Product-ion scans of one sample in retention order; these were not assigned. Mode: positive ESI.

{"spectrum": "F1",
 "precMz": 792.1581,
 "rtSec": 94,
 "peaks": [[272.048, 14], [274.044, 2], [294.028, 100], [295.031, 17], [296.026, 3], [555.117, 2], [559.058, 3], [565.066, 4]]}

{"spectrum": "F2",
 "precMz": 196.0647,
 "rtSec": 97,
 "peaks": [[80.050, 100], [81.054, 8], [92.047, 8], [93.033, 4], [108.044, 85], [109.047, 7], [110.061, 4], [136.040, 26], [137.042, 8], [178.053, 4]]}

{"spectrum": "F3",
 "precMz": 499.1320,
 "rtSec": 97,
 "peaks": [[92.048, 2], [95.061, 6], [108.044, 4], [156.012, 32], [157.011, 5], [184.087, 16], [250.064, 100], [251.068, 20], [252.060, 5]]}

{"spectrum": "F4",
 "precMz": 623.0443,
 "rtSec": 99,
 "peaks": [[351.958, 7], [393.972, 16], [413.978, 12], [415.970, 16], [455.987, 14], [475.993, 16], [477.989, 37], [540.005, 100], [541.007, 7], [558.018, 31]]}

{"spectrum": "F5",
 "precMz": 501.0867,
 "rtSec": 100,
 "peaks": [[95.061, 4], [108.044, 5], [156.012, 29], [157.012, 4], [184.087, 10], [250.065, 100], [251.069, 10], [252.061, 5]]}

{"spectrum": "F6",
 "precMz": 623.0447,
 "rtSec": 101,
 "peaks": [[351.960, 9], [393.970, 12], [413.980, 8], [415.974, 12], [455.988, 18], [475.993, 20], [477.990, 33], [540.006, 100], [541.006, 12], [558.018, 25]]}

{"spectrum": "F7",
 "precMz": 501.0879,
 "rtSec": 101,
 "peaks": [[95.061, 7], [108.044, 3], [156.011, 31], [157.009, 5], [184.087, 11], [250.065, 100], [251.066, 18], [252.066, 4]]}

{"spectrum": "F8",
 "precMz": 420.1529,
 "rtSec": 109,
 "peaks": [[84.044, 43], [116.052, 7], [130.049, 28], [145.031, 100], [147.026, 13], [162.059, 13], [168.063, 6], [182.062, 5], [195.076, 7], [291.102, 5]]}

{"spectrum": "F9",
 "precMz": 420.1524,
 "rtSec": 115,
 "peaks": [[73.011, 17], [84.044, 26], [116.055, 6], [130.051, 26], [145.032, 100], [146.034, 5], [150.055, 6], [162.059, 21], [168.068, 6], [228.067, 6]]}

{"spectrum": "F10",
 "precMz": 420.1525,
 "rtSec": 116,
 "peaks": [[73.012, 11], [84.044, 31], [99.026, 11], [130.052, 17], [145.032, 100], [146.035, 11], [162.059, 32], [168.063, 7], [196.060, 7], [241.081, 7]]}

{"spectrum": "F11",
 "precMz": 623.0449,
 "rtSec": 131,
 "peaks": [[351.958, 8], [393.972, 22], [413.978, 11], [415.972, 18], [455.990, 18], [475.991, 17], [477.990, 34], [540.007, 100], [541.009, 13], [558.017, 31]]}

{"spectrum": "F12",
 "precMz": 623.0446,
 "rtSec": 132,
 "peaks": [[331.953, 10], [393.972, 15], [413.979, 10], [415.973, 10], [455.988, 15], [475.996, 15], [477.989, 27], [540.006, 100], [541.009, 12], [558.017, 26]]}

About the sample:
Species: Homo sapiens
Acquired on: maXis
Preparation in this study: Fecal extracts analysed by C18 reversed-phase UHPLC coupled to a high-resolution Q-Exactive mass spectrometer.
Material: feces
Clinical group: ulcerative colitis
Dataset: IBD Severity Part 2 Human Samples
Keywords: Human, IBD, Fecal, Serum
